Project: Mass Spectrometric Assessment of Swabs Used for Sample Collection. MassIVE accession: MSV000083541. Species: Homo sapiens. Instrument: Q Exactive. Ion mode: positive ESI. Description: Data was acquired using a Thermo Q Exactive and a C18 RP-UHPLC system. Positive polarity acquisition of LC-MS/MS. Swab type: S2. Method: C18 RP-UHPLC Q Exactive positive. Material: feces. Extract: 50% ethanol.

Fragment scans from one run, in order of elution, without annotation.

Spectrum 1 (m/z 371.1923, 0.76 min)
250.1183 : 66, 133.0860 : 88, 89.0600 : 100, 87.0440 : 50, 71.8954 : 43

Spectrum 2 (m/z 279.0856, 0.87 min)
263.0898 : 56, 217.0748 : 100, 199.0649 : 88, 181.0500 : 66, 180.1028 : 48
175.0294 : 74, 167.0692 : 57, 157.0182 : 52, 155.1054 : 43, 125.0963 : 61
118.0467 : 55, 107.0855 : 60, 97.0287 : 45, 90.9481 : 56, 85.0287 : 100
73.9453 : 44, 69.0340 : 54, 55.9350 : 73

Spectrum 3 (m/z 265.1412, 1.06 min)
265.1405 : 100, 219.1510 : 1, 215.7950 : 1, 205.1798 : 1, 205.0811 : 1
122.1124 : 1, 122.0712 : 2, 97.0648 : 1, 83.0490 : 1, 70.0655 : 1
61.0548 : 1, 55.0546 : 1

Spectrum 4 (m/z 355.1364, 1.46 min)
355.1362 : 100, 250.0798 : 28, 172.1013 : 19, 108.0409 : 18, 84.0810 : 25

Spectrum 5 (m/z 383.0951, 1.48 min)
383.0929 : 100, 161.0944 : 2, 105.8456 : 3, 74.9396 : 2, 56.0701 : 2

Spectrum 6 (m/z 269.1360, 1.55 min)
269.1365 : 100, 251.1253 : 6, 237.0069 : 4, 190.9636 : 6, 172.9523 : 8
167.0715 : 4, 121.0652 : 13

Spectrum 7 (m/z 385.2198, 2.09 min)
385.2252 : 100, 367.2131 : 4, 315.7206 : 3, 243.0530 : 4, 188.9688 : 3
176.8123 : 2, 167.0711 : 4, 145.0799 : 3, 82.0653 : 3, 74.9512 : 2
70.0655 : 3

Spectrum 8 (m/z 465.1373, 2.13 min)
465.1378 : 100, 222.8946 : 10, 196.0033 : 7, 181.0510 : 8, 84.0815 : 9

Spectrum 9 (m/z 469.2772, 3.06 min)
469.2767 : 100, 451.2724 : 12, 445.7285 : 6, 285.1802 : 7, 283.1220 : 9
196.0955 : 6, 125.0603 : 5, 123.0441 : 7, 86.0965 : 10, 75.8982 : 4
72.0812 : 6, 70.0655 : 11

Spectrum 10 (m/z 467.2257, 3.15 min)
449.2548 : 62, 409.2222 : 33, 251.1266 : 39, 181.0505 : 100, 169.0503 : 44
167.0696 : 41, 130.0516 : 35, 125.0965 : 29, 121.0649 : 29, 109.0652 : 32
97.0650 : 32, 95.0857 : 28, 95.0493 : 55, 86.0969 : 46, 81.0339 : 29
74.0603 : 49, 72.0811 : 32, 70.0657 : 50

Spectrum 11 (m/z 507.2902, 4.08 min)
165.0909 : 64, 151.0749 : 63, 149.0963 : 63, 133.0863 : 97, 131.0855 : 72
127.1120 : 71, 125.0958 : 64, 123.0803 : 80, 109.0651 : 63, 107.0858 : 98
105.0695 : 82, 99.0442 : 65, 97.0651 : 75, 95.0492 : 64, 93.0702 : 84
89.0602 : 100, 81.0701 : 74, 71.0496 : 71

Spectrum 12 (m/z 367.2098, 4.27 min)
367.2098 : 100, 349.1989 : 6, 275.2006 : 5, 207.0991 : 4, 151.1118 : 3
147.1177 : 5, 133.1011 : 4, 125.0962 : 6, 121.1011 : 7, 119.0856 : 7
111.0804 : 3, 109.1014 : 7, 107.0856 : 8, 99.0442 : 8, 95.0857 : 8
95.0493 : 6, 93.0701 : 8, 81.0701 : 7

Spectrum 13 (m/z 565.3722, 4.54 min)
565.3734 : 100, 461.0658 : 2, 449.2917 : 3, 279.1590 : 2, 254.7227 : 2
163.0751 : 2, 143.1070 : 2, 131.0861 : 2, 125.0967 : 2, 121.0645 : 2
117.0703 : 2, 107.0857 : 3, 95.0858 : 3, 95.0492 : 3, 89.0601 : 2
83.0493 : 3, 81.0341 : 2, 70.0655 : 3

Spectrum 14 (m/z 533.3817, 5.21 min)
533.3861 : 100, 417.2270 : 4, 275.1256 : 4, 193.1227 : 4, 191.1060 : 4
184.0737 : 4, 163.1140 : 3, 163.0745 : 3, 149.0596 : 3, 127.1117 : 2
125.0965 : 4, 123.0808 : 3, 119.0861 : 3, 107.0858 : 3, 99.0442 : 3
95.0859 : 4, 93.0705 : 4, 81.0701 : 3

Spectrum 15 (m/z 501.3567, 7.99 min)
501.3573 : 100, 343.8876 : 2, 315.1792 : 3, 314.0197 : 2, 225.1864 : 2
216.9477 : 2, 207.8562 : 2, 196.1330 : 2, 133.1013 : 2, 133.0867 : 3
121.0647 : 3, 108.0865 : 2, 93.0700 : 2, 89.0598 : 3, 85.1009 : 2
81.0700 : 2, 71.0857 : 3, 57.0703 : 4

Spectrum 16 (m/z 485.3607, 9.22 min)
485.3604 : 100, 219.2658 : 3, 166.8997 : 3, 117.1551 : 4, 60.9370 : 3
59.0497 : 4
